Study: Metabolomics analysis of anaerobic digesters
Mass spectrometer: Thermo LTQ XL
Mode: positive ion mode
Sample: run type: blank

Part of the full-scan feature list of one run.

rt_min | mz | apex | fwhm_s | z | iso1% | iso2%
12.49 | 456.351 | 5.5e3 | 11 | - | - | -
12.50 | 170.146 | 5.8e3 | 32 | - | - | -
12.52 | 104.992 | 2.0e4 | 9 | - | - | -
12.52 | 158.996 | 1.5e4 | 9 | - | - | -
12.52 | 202.969 | 5.3e3 | 12 | - | - | -
12.52 | 139.991 | 4.9e3 | 8 | - | - | -
12.53 | 489.317 | 4.9e3 | 6 | - | - | -
12.55 | 391.284 | 7.0e3 | 33 | - | - | -
12.55 | 207.159 | 5.7e3 | 19 | - | - | -
12.57 | 60.057 | 1.2e4 | 21 | - | - | -
12.57 | 164.103 | 5.6e3 | 13 | - | - | -
12.58 | 286.106 | 7.1e3 | 10 | - | - | -
12.60 | 79.029 | 6.4e3 | 36 | - | - | -
12.60 | 204.995 | 5.0e3 | 6 | - | - | -
12.61 | 60.044 | 2.2e5 | 17 | - | - | -
12.61 | 74.096 | 1.2e5 | 23 | - | - | -
12.61 | 105.042 | 9.0e3 | 36 | - | - | -
12.61 | 199.180 | 5.6e3 | 7 | - | - | -
12.61 | 194.621 | 5.6e3 | 34 | - | - | -
12.63 | 455.347 | 1.5e4 | 44 | - | - | -
12.64 | 64.015 | 2.6e5 | 6 | - | - | -
12.64 | 182.031 | 7.0e3 | 16 | - | - | -
12.66 | 325.069 | 8.3e3 | 12 | - | - | -
12.66 | 95.024 | 7.1e3 | 9 | - | - | -
12.66 | 95.060 | 6.8e3 | 28 | - | - | -
12.66 | 480.280 | 6.7e3 | 17 | - | - | -
12.66 | 568.332 | 4.7e3 | 5 | - | - | -
12.67 | 165.109 | 3.3e4 | 16 | - | - | -
12.67 | 81.044 | 9.8e3 | 42 | - | - | -
12.67 | 503.333 | 8.1e3 | 31 | - | - | -
12.69 | 101.071 | 1.3e5 | 15 | - | - | -
12.69 | 415.282 | 6.6e3 | 26 | - | - | -
12.69 | 234.917 | 5.7e3 | 25 | - | - | -
12.69 | 164.117 | 4.5e3 | 13 | - | - | -
12.70 | 286.121 | 9.7e3 | 9 | - | - | -
12.70 | 146.094 | 7.9e3 | 21 | - | - | -
12.70 | 394.352 | 5.6e3 | 5 | - | - | -
12.72 | 164.107 | 1.3e4 | 8 | - | - | -
12.72 | 463.302 | 8.7e3 | 23 | - | - | -
12.73 | 611.354 | 9.8e3 | 39 | - | - | -
